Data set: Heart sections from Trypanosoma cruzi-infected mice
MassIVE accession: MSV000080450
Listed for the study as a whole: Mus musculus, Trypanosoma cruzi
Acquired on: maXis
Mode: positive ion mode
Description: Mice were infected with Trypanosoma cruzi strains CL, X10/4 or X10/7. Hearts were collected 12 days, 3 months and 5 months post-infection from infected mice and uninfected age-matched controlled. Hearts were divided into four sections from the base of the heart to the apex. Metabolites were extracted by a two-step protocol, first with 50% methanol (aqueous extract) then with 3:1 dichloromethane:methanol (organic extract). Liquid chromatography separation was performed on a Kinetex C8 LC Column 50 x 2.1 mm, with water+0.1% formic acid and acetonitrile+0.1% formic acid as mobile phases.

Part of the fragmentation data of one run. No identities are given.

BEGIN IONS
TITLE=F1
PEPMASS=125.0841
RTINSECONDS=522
125.085 55
107.059 31
84.055 11
83.059 100
81.070 6
78.030 8
END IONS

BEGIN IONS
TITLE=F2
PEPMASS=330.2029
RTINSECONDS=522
240.269 48
232.892 22
165.114 52
150.069 20
148.087 43
124.085 79
107.062 41
92.054 21
91.054 100
83.059 27
END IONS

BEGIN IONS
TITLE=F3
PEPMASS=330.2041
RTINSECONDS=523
240.265 42
207.125 22
190.098 27
189.115 29
166.116 26
165.115 44
124.087 100
107.059 26
91.053 67
83.060 81
END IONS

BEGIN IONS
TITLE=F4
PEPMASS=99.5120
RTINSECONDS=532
98.005 11
97.008 88
95.006 29
88.004 100
75.947 34
END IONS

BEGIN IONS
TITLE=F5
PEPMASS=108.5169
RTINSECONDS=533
106.014 100
104.936 3
103.947 10
97.010 52
93.007 8
92.945 14
88.003 12
84.003 10
74.936 10
END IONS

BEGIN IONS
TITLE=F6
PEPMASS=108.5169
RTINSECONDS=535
106.014 38
102.940 9
97.010 100
94.013 32
74.936 8
END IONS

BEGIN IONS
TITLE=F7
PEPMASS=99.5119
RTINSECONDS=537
98.006 28
97.009 100
95.007 17
92.945 30
88.014 8
84.003 18
78.996 15
74.934 13
END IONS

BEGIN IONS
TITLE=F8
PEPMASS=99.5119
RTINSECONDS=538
97.010 100
96.012 13
92.944 10
88.003 8
END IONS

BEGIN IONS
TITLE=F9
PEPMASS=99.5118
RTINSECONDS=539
97.088 43
97.008 41
88.005 100
80.973 29
74.937 28
END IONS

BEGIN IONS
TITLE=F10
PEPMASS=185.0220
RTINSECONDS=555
165.996 14
134.979 13
126.988 12
124.992 14
120.980 16
117.973 17
116.971 100
102.968 23
93.955 13
84.959 41
END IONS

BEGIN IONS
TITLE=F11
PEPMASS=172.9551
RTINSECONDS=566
150.017 21
149.940 66
132.955 26
122.018 36
108.915 30
98.993 19
97.068 24
90.902 100
86.979 22
84.960 37
END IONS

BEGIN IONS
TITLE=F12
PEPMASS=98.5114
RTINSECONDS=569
96.011 26
90.945 50
89.948 28
87.003 100
84.003 58
81.045 13
END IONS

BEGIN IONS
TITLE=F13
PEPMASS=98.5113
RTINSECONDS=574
96.010 100
90.948 22
88.948 21
88.022 12
86.008 20
84.004 12
END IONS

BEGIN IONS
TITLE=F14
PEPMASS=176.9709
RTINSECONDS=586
150.980 19
142.077 18
135.946 52
125.961 20
125.002 25
114.944 18
108.959 23
97.006 34
90.947 100
78.995 16
END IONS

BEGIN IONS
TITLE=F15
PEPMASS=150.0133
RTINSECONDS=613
146.031 15
137.036 17
126.924 12
122.017 100
121.968 12
117.019 14
107.946 14
99.002 37
94.063 13
84.960 14
END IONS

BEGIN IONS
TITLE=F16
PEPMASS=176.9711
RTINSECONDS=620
153.956 32
135.937 23
128.949 26
125.004 28
108.956 36
107.947 40
97.008 43
95.997 19
91.054 27
90.947 100
END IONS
